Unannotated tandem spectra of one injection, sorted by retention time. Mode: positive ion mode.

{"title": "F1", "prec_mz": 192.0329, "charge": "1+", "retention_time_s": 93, "peakList": [[146.060, 100], [150.007, 47], [107.960, 36], [105.963, 23], [173.023, 17], [168.018, 14], [131.997, 10], [72.960, 7], [113.986, 7], [163.059, 7], [151.949, 6], [56.965, 5], [169.960, 4], [149.953, 4], [147.064, 4], [192.031, 3], [145.067, 3], [155.013, 3], [167.964, 3], [151.011, 3], [164.023, 3], [84.081, 2]]}

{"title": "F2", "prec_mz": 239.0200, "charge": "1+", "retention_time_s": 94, "peakList": [[105.034, 100], [134.060, 29], [152.071, 4], [196.055, 4], [220.095, 3], [215.989, 3], [106.037, 2]]}

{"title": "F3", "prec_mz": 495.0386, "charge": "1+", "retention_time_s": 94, "peakList": [[236.023, 100], [254.034, 90], [210.044, 54], [397.071, 50], [192.033, 44], [259.039, 26], [327.101, 20], [415.081, 16], [105.034, 15], [333.991, 15], [277.049, 12], [438.099, 11], [233.059, 8], [218.012, 8], [357.007, 7], [353.082, 7], [268.049, 6], [228.055, 5], [398.073, 4], [237.026, 4], [272.043, 4], [256.062, 4]]}

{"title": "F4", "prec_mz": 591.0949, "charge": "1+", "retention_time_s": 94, "peakList": [[328.051, 100], [310.039, 57], [340.050, 50], [105.034, 38], [118.065, 37], [325.062, 23], [324.059, 17], [412.037, 15], [342.028, 13], [342.068, 8], [327.043, 8], [206.996, 7], [341.059, 7], [236.022, 6], [93.058, 6], [323.045, 6], [254.033, 5], [285.044, 5], [209.986, 5], [329.054, 5], [286.039, 5], [55.935, 5]]}

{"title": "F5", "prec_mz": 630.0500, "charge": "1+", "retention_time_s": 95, "peakList": [[469.000, 100], [325.963, 15], [487.013, 11], [510.027, 11], [307.954, 9], [385.134, 9], [548.945, 8], [563.426, 8], [460.472, 7], [123.124, 7], [62.076, 6]]}

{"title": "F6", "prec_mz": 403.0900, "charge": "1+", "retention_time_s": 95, "peakList": [[105.034, 100], [383.082, 19], [295.102, 18], [162.055, 17], [134.060, 17], [224.030, 11], [344.071, 10], [339.092, 9], [300.081, 5], [282.071, 4], [106.037, 3], [86.097, 3], [346.067, 3], [198.050, 3], [253.056, 2]]}

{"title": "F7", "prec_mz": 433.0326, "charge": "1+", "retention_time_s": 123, "peakList": [[275.995, 100], [265.975, 48], [247.964, 36], [287.995, 34], [303.990, 20], [233.985, 13], [288.991, 13], [311.995, 12], [249.979, 11], [235.977, 11], [219.970, 10], [315.990, 9], [317.023, 9], [272.000, 8], [261.979, 8], [251.995, 8], [276.998, 6], [306.005, 6], [289.975, 6], [257.001, 6], [267.990, 6], [331.984, 5]]}

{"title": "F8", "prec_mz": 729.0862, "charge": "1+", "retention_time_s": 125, "peakList": [[377.022, 100], [162.055, 73], [338.087, 14], [378.025, 10], [85.028, 4], [163.058, 4], [418.049, 3], [376.017, 3], [265.974, 3], [275.995, 3], [113.023, 3], [247.963, 2]]}

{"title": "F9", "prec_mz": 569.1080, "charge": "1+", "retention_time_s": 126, "peakList": [[236.023, 100], [393.076, 83], [250.039, 46], [218.013, 36], [268.049, 34], [349.086, 34], [306.028, 31], [246.007, 23], [288.018, 22], [206.049, 21], [254.034, 20], [334.023, 18], [411.087, 17], [434.102, 17], [260.023, 15], [278.033, 12], [259.039, 11], [264.017, 11], [273.054, 11], [329.044, 11], [357.039, 9], [232.027, 8]]}

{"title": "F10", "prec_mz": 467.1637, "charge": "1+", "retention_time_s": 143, "peakList": [[305.110, 100], [467.164, 28], [261.121, 25], [306.113, 4], [173.105, 3], [70.065, 2]]}

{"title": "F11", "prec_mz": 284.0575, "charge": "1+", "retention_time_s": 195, "peakList": [[261.042, 100], [284.058, 37], [123.044, 14], [243.031, 14], [187.005, 12], [225.021, 9], [275.057, 7], [149.060, 7], [133.065, 5], [107.049, 5], [262.045, 4], [72.937, 4], [90.948, 3], [165.054, 3], [128.964, 3], [157.065, 3], [260.045, 3], [279.052, 2], [270.052, 2], [113.964, 2], [81.070, 2]]}

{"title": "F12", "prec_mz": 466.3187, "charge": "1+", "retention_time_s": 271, "peakList": [[466.318, 100], [302.247, 53], [320.259, 19], [287.201, 15], [305.210, 5], [288.204, 4], [87.964, 3], [106.100, 3], [116.049, 2]]}

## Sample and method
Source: Mus musculus
Acquired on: Q Exactive
Strain: C57BL/6N
Material: serum
Method: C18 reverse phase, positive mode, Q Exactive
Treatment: sleep deprivation
Extract: methanol-water (4:1)
Study: ONR Primary - plasma
